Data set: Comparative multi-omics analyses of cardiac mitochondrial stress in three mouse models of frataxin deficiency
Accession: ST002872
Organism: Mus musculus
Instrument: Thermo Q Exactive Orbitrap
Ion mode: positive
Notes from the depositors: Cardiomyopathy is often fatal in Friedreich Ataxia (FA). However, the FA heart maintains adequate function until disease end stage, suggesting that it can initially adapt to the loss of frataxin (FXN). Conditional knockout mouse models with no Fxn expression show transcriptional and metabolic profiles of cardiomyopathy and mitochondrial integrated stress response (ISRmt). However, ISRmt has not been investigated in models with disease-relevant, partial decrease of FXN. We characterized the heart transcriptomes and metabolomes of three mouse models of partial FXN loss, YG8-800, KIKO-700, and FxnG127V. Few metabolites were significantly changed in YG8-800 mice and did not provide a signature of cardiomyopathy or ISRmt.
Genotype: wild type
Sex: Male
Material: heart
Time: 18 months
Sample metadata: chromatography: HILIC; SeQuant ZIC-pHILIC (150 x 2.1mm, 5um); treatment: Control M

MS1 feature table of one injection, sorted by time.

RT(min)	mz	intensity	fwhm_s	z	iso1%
1.98	463.267	2.0e5	13	1	19
1.98	404.207	1.6e5	13	1	25
1.98	445.233	8.0e4	13	-	-
1.98	527.661	7.7e4	19	-	-
1.98	387.235	7.2e4	13	-	-
1.98	310.222	7.1e4	14	-	-
1.98	301.216	4.8e4	6	-	-
1.98	826.501	4.7e4	9	-	-
1.98	354.249	3.6e4	10	-	-
1.98	472.349	3.6e4	5	-	-
1.98	140.071	3.3e4	13	-	-
2.00	738.449	3.0e5	13	2	67
2.00	470.369	2.7e5	13	1	24
2.00	760.462	1.9e5	13	2	80
2.00	387.180	1.4e5	13	1	28
2.00	782.474	1.3e5	15	2	69
2.00	308.243	1.3e5	13	-	-
2.00	405.225	1.2e5	10	-	-
2.00	366.285	9.7e4	16	-	-
2.00	291.217	9.6e4	10	-	-
2.00	428.323	8.8e4	11	-	-
2.00	542.337	7.6e4	13	3	104
2.00	334.202	7.6e4	14	-	-
2.00	465.788	7.0e4	16	-	-
2.00	804.488	5.5e4	15	2	107
2.00	352.269	4.8e4	11	-	-
2.00	114.070	4.0e4	11	-	-
2.00	433.005	3.7e4	32	-	-
2.02	306.264	1.5e5	13	-	-
2.02	557.012	8.9e4	10	3	63
2.02	512.986	7.9e4	13	3	78
2.02	498.310	7.1e4	10	-	-
2.02	396.104	5.1e4	15	-	-
2.02	422.262	4.5e4	15	-	-
2.02	414.306	4.5e4	10	-	-
2.02	118.065	3.5e4	10	-	-
2.02	912.538	3.3e4	8	-	-
2.02	531.325	3.0e4	8	-	-
2.04	324.238	2.9e5	10	1	18
2.04	585.359	1.1e5	20	-	-
2.04	487.299	9.5e4	14	2	51
2.04	329.193	8.6e4	11	-	-
2.04	288.253	7.7e4	15	-	-
2.04	868.511	7.4e4	18	1	43
2.04	578.375	6.5e4	13	-	-
2.04	509.312	5.7e4	19	-	-
2.04	293.196	5.1e4	9	-	-
2.04	249.133	5.0e4	6	-	-
2.04	114.063	5.0e4	96	-	-
2.04	445.289	3.9e4	9	-	-
2.06	465.286	1.5e5	15	-	-
2.06	527.996	5.9e4	15	-	-
2.06	278.160	5.3e4	6	-	-
2.06	458.332	5.0e4	9	-	-
2.06	622.400	4.1e4	11	-	-
2.06	239.128	4.0e4	57	-	-
2.06	296.207	3.1e4	6	-	-
2.09	401.262	8.5e4	15	2	39
2.09	228.196	7.1e4	17	-	-
2.09	266.160	5.1e4	6	-	-
2.09	356.264	4.4e4	11	-	-
2.09	261.133	3.7e4	8	-	-
2.11	780.459	2.2e5	19	1	44
2.11	249.170	1.3e5	10	-	-
2.11	824.485	1.3e5	17	1	39
2.11	266.196	1.0e5	10	-	-
2.11	740.464	8.7e4	14	-	-
2.11	400.290	8.2e4	13	-	-
2.11	466.175	8.2e4	15	-	-
2.11	235.154	6.2e4	17	-	-
2.11	370.280	6.2e4	11	-	-
2.11	423.275	5.4e4	13	-	-
2.11	585.861	4.4e4	23	-	-
2.13	421.260	3.2e5	15	2	43
2.13	399.246	3.2e5	18	2	37
2.13	443.273	2.3e5	18	2	40
2.13	217.107	1.8e5	10	-	-
2.13	233.175	1.1e5	15	-	-
2.13	239.089	1.1e5	8	-	-
2.13	234.134	1.1e5	10	-	-
2.13	372.223	1.0e5	10	-	-
2.13	83.062	1.0e5	6	-	-
2.13	379.249	9.4e4	14	-	-
2.13	534.349	7.9e4	14	-	-
2.13	416.249	7.0e4	9	-	-
2.13	207.159	6.9e4	13	-	-
2.13	629.888	5.2e4	22	-	-
2.13	784.490	4.6e4	13	-	-
2.13	173.081	4.0e4	5	-	-
2.13	720.438	3.9e4	11	-	-
2.13	170.129	3.4e4	9	-	-
2.15	525.375	2.9e5	21	-	-
2.15	652.412	2.9e5	15	1	33
2.15	377.233	2.2e5	14	2	36
2.15	696.438	1.7e5	17	1	31
2.15	328.197	1.2e5	10	-	-
2.15	446.296	1.1e5	13	-	-
2.15	490.322	1.1e5	14	1	30
2.15	175.133	1.1e5	10	-	-
2.15	653.336	7.1e4	14	-	-
2.15	158.118	6.5e4	34	-	-
2.15	697.361	5.5e4	15	-	-
2.15	386.275	5.3e4	9	-	-
2.15	676.412	5.3e4	15	-	-
2.15	240.181	4.6e4	10	-	-
2.15	355.220	4.1e4	10	-	-
2.15	202.144	4.0e4	10	-	-
2.15	405.246	3.6e4	8	-	-
2.15	357.236	3.6e4	13	-	-
2.15	568.340	3.4e4	15	-	-
2.17	518.318	3.2e5	22	2	44
2.17	117.091	9.4e4	19	-	-
2.17	402.270	7.9e4	15	-	-
2.17	289.141	6.9e4	9	-	-
2.17	114.070	3.9e4	42	-	-
2.17	592.390	3.8e4	10	-	-
2.17	267.144	3.5e4	5	-	-
2.17	288.181	3.1e4	8	-	-
2.17	72.041	3.0e4	9	-	-
2.19	191.128	1.3e5	9	-	-
2.19	284.170	1.2e5	9	-	-
2.19	609.310	1.0e5	15	1	39
2.19	208.154	8.0e4	10	-	-
2.19	325.222	7.9e4	12	-	-
2.19	525.288	7.5e4	12	-	-
2.19	342.249	6.4e4	13	-	-
2.19	312.202	5.3e4	6	-	-
2.19	569.315	4.9e4	13	-	-
2.19	613.341	3.4e4	5	-	-
2.21	496.304	1.9e5	23	2	48
2.21	565.283	1.4e5	14	1	24
2.21	546.353	7.9e4	19	-	-
2.21	347.204	6.1e4	9	-	-
2.21	232.191	5.3e4	12	-	-
2.21	548.364	4.9e4	13	-	-
2.21	335.218	3.7e4	8	-	-
2.21	410.275	3.5e4	10	-	-
2.21	122.060	3.2e4	155	-	-
2.21	216.196	2.7e4	6	-	-
2.23	474.292	1.1e5	21	2	48
2.23	504.338	8.0e4	12	-	-
2.23	223.118	7.7e4	9	-	-
2.23	632.385	6.7e4	15	-	-
2.23	240.144	6.7e4	8	-	-
2.23	526.378	6.2e4	19	-	-
2.23	237.170	5.7e4	10	-	-
2.26	588.359	8.9e4	15	-	-
2.26	190.123	7.4e4	14	-	-
2.26	268.176	6.2e4	10	-	-
2.26	162.076	4.0e4	6	-	-
2.26	430.265	2.7e4	9	-	-
2.26	585.288	2.6e4	10	-	-
2.28	481.262	1.3e5	12	1	24
2.28	497.236	9.3e4	9	-	-
2.28	358.243	8.8e4	13	-	-
2.28	415.254	6.8e4	9	-	-
2.28	452.278	5.6e4	18	-	-
2.28	284.972	5.3e4	17	-	-
2.28	315.178	4.1e4	44	-	-
2.28	218.139	3.2e4	5	-	-
2.28	209.013	2.5e4	63	-	-
2.30	437.236	2.1e5	9	-	-
2.30	460.311	1.4e5	12	1	23
2.30	521.257	1.4e5	12	1	27
2.30	477.231	1.2e5	12	-	-
2.30	453.210	1.2e5	8	-	-
2.30	544.333	1.1e5	13	1	28
2.30	196.118	6.3e4	9	-	-
2.30	179.091	6.3e4	6	-	-
2.30	522.357	5.4e4	19	-	-
2.30	192.138	4.6e4	32	-	-
2.30	541.262	4.1e4	10	-	-
2.30	246.153	3.6e4	8	-	-
2.30	396.311	3.3e4	13	-	-
2.30	313.181	3.0e4	6	-	-
2.32	210.170	3.1e5	8	-	-
2.32	393.209	2.9e5	10	1	17
2.32	416.285	2.3e5	9	1	21
2.32	238.201	1.4e5	9	-	-
2.32	500.307	1.4e5	10	1	28
2.32	223.154	5.2e4	12	-	-
2.32	224.149	3.5e4	5	-	-
2.34	176.107	2.2e5	12	-	-
2.34	371.228	2.1e5	10	1	19
2.34	409.183	1.4e5	10	-	-
2.34	433.205	8.4e4	10	-	-
2.34	314.217	7.1e4	9	-	-
2.34	411.223	4.7e4	10	-	-
2.34	352.233	3.5e4	8	-	-
2.36	428.249	3.2e5	12	1	19
2.36	172.133	4.4e4	35	-	-
2.36	230.248	3.9e4	14	-	-
2.36	135.102	3.7e4	13	-	-
2.36	253.144	3.1e4	5	-	-
2.36	494.324	2.5e4	7	-	-
2.38	456.280	1.0e5	12	-	-
2.38	214.144	3.3e4	16	-	-
2.38	178.036	2.8e4	97	-	-
2.41	372.259	3.5e5	10	1	15
2.41	365.157	1.4e5	10	-	-
2.41	370.295	1.3e5	17	1	17
2.41	178.123	1.2e5	18	-	-
2.41	270.191	4.4e4	9	-	-
2.41	482.325	3.7e4	21	-	-
2.41	253.164	3.4e4	7	-	-
2.41	122.547	3.4e4	10	-	-
2.41	148.112	3.0e4	12	-	-
2.43	322.057	2.0e5	10	1	15
2.43	389.178	3.7e4	9	-	-
2.45	207.149	2.0e5	13	-	-
2.45	100.112	1.9e5	30	-	-
2.45	384.223	1.2e5	13	-	-
2.45	412.254	8.5e4	10	-	-
2.45	367.196	6.7e4	10	-	-
2.45	462.291	4.1e4	13	-	-
2.45	230.916	2.5e4	30	-	-
2.47	368.280	8.9e4	14	-	-
2.47	187.144	8.8e4	12	-	-
2.47	321.131	8.6e4	10	-	-
2.47	232.154	4.0e4	17	-	-
2.47	262.111	4.0e4	8	-	-
2.47	179.128	3.3e4	10	-	-
2.47	208.133	3.0e4	41	-	-
2.49	162.091	2.5e5	10	-	-
2.49	209.139	8.3e4	9	-	-
2.49	199.108	5.0e4	18	-	-
2.49	140.071	3.1e4	17	-	-
2.52	344.280	2.5e5	18	1	21
2.52	418.265	6.9e4	12	-	-
2.52	199.144	5.8e4	13	-	-
2.52	200.128	3.6e4	16	-	-
2.52	254.196	3.3e4	7	-	-
2.54	323.170	5.1e4	9	-	-
2.54	152.107	3.6e4	33	-	-
2.54	433.005	3.4e4	41	-	-
2.56	186.113	5.9e4	28	-	-
2.56	208.935	2.9e4	34	-	-
2.56	250.903	2.6e4	54	-	-
2.56	148.076	2.6e4	9	-	-
2.56	190.144	2.6e4	7	-	-
2.58	342.264	2.1e5	17	1	22
2.58	164.107	1.3e5	12	-	-
2.58	260.095	8.6e4	9	-	-
2.58	277.105	8.1e4	8	-	-
2.58	368.228	4.7e4	9	-	-
2.58	281.971	4.1e4	46	-	-
2.58	348.326	4.0e4	26	-	-
2.58	88.078	3.9e4	10	-	-
2.58	153.139	3.4e4	174	-	-
2.58	146.097	3.3e4	8	-	-
2.58	340.197	3.3e4	13	-	-
2.58	147.092	2.8e4	63	-	-
2.58	115.123	2.8e4	81	-	-
2.60	89.079	2.7e5	10	-	-
2.60	174.149	1.6e5	10	-	-
2.60	173.129	1.2e5	8	-	-
2.60	374.239	8.3e4	12	-	-
2.60	160.097	6.2e4	17	-	-
2.60	294.191	5.7e4	12	-	-
2.60	88.079	5.2e4	7	-	-
2.60	414.322	4.6e4	18	-	-
2.60	379.194	4.1e4	10	-	-
2.60	320.295	3.6e4	25	-	-
2.60	214.141	3.4e4	12	-	-
2.60	238.165	3.3e4	12	-	-
2.62	140.070	3.0e4	9	-	-
2.62	140.107	2.6e4	20	-	-
2.65	233.129	7.4e4	12	-	-
2.65	88.073	3.4e4	9	-	-
2.65	81.047	3.0e4	9	-	-
2.65	230.102	2.8e4	10	-	-
2.65	234.206	2.7e4	5	-	-
2.67	340.248	6.9e4	14	-	-
2.67	74.071	4.1e4	30	-	-
2.67	412.306	3.3e4	18	-	-
2.67	246.080	3.0e4	5	-	-
2.67	120.966	2.8e4	35	-	-
2.69	140.071	2.7e4	12	-	-
2.71	388.306	7.0e4	21	-	-
2.71	133.086	4.2e4	10	-	-
2.71	202.969	2.8e4	22	-	-
2.71	299.183	2.7e4	25	-	-
2.71	272.186	2.6e4	16	-	-
2.73	124.076	1.5e5	12	-	-
2.73	335.168	8.1e4	9	-	-
2.73	233.079	7.5e4	7	-	-
2.73	330.212	6.8e4	9	-	-
2.73	253.176	4.8e4	7	-	-
2.73	313.186	4.8e4	10	-	-
2.73	174.113	4.1e4	9	-	-
2.73	242.085	4.1e4	8	-	-
2.73	185.129	3.5e4	17	-	-
2.73	284.331	3.2e4	21	-	-
2.73	177.112	3.1e4	21	-	-
2.73	96.056	3.0e4	183	-	-
2.73	277.201	2.9e4	177	-	-
2.73	210.170	2.7e4	58	-	-
2.73	210.076	2.7e4	117	-	-
2.73	137.107	2.6e4	17	-	-
2.76	206.102	1.7e5	8	-	-
2.76	204.106	8.9e4	8	-	-
2.76	204.123	5.1e4	26	-	-
2.76	141.102	3.8e4	34	-	-
2.76	165.102	2.5e4	160	-	-
2.78	182.093	2.6e4	16	-	-
2.80	138.091	2.9e5	11	1	9
2.80	386.290	1.5e5	17	1	23
2.80	314.233	1.3e5	16	1	17
2.80	172.097	9.1e4	47	-	-
2.80	216.123	8.0e4	12	-	-
2.80	254.115	5.1e4	8	-	-
2.82	148.993	9.7e4	176	-	-
2.82	244.035	6.1e4	8	-	-
2.82	203.008	5.5e4	8	-	-
2.82	232.044	5.1e4	8	-	-
2.82	163.087	2.8e4	175	-	-
2.84	176.128	1.1e5	9	-	-
2.84	262.111	7.9e4	8	-	-
2.87	384.275	5.9e4	18	-	-
2.87	211.112	2.9e4	7	-	-
2.89	238.111	2.4e5	7	1	10
2.89	291.142	1.1e5	8	-	-
2.89	269.160	6.9e4	8	-	-
2.89	302.233	6.5e4	11	-	-
2.89	210.113	3.0e4	22	-	-
2.89	227.175	3.0e4	14	-	-
2.89	260.093	3.0e4	5	-	-
2.89	179.082	2.6e4	167	-	-
2.91	286.186	4.6e4	7	-	-
2.91	132.011	3.8e4	9	-	-
2.91	314.218	3.6e4	7	-	-
2.91	255.159	3.0e4	8	-	-
2.91	170.081	2.7e4	52	-	-
2.91	359.135	2.6e4	9	-	-
2.93	218.102	3.2e5	11	1	10
2.93	200.092	1.1e5	8	-	-
2.95	173.079	3.5e5	7	-	-
2.95	358.259	3.3e5	7	1	22
2.95	226.180	2.8e5	5	-	-
2.95	196.154	2.2e5	7	-	-
2.95	192.087	1.6e5	5	-	-
2.95	266.173	1.1e5	5	-	-
2.95	300.201	1.1e5	7	-	-
2.95	298.201	8.3e4	7	-	-
2.95	302.244	7.5e4	5	-	-
2.95	531.311	7.3e4	7	-	-
2.95	300.217	4.8e4	9	-	-
2.95	198.185	4.1e4	5	-	-
2.95	332.072	4.0e4	8	-	-
2.95	252.159	3.6e4	7	-	-
2.95	376.223	3.2e4	12	-	-
2.95	140.069	2.8e4	29	-	-
2.97	131.082	3.1e5	100	-	-
2.97	190.180	1.8e5	8	-	-
2.97	533.326	1.5e5	12	1	25
2.97	161.092	1.2e5	7	-	-
2.97	342.239	1.2e5	8	-	-
2.97	356.243	7.4e4	7	-	-
2.97	264.232	5.8e4	16	-	-
2.97	196.097	4.7e4	8	-	-
2.97	267.128	4.4e4	9	-	-
2.97	169.134	4.3e4	25	-	-
2.97	206.140	3.9e4	17	-	-
2.97	274.111	3.3e4	7	-	-
2.97	140.045	2.6e4	151	-	-
3.00	274.201	2.4e5	7	1	15
3.00	330.227	1.8e5	8	1	17
3.00	248.164	8.1e4	9	-	-
3.00	155.118	7.1e4	28	-	-
3.00	274.184	5.4e4	8	-	-
3.00	490.286	5.1e4	9	-	-
3.00	353.232	4.5e4	7	-	-
3.00	265.139	3.9e4	7	-	-
3.00	183.113	3.6e4	52	-	-
3.00	538.281	2.7e4	13	-	-
3.00	225.133	2.5e4	9	-	-
3.02	230.175	3.6e4	7	-	-
3.02	284.186	2.9e4	9	-	-
3.04	234.149	4.5e4	24	-	-
3.04	224.096	2.7e4	9	-	-
3.06	158.190	3.4e4	89	-	-
3.08	162.113	1.1e5	18	-	-
3.08	192.945	4.3e4	160	-	-
3.11	157.108	3.3e4	159	-	-
3.11	188.074	2.6e4	25	-	-
3.15	83.063	8.2e4	28	-	-
3.22	190.020	2.6e4	38	-	-
3.24	157.097	4.4e4	151	-	-
3.24	206.190	2.9e4	41	-	-
3.24	87.092	2.6e4	133	-	-
3.24	147.113	2.6e4	55	-	-
3.26	338.051	2.5e5	37	-	-
3.26	190.107	6.6e4	51	-	-
3.26	299.101	5.5e4	28	-	-
3.28	123.050	1.3e5	8	-	-
3.28	123.048	5.2e4	13	-	-
3.28	241.962	2.6e4	122	-	-
3.28	120.966	2.5e4	9	-	-
3.30	211.119	6.2e4	31	-	-
3.30	272.186	3.5e4	46	-	-
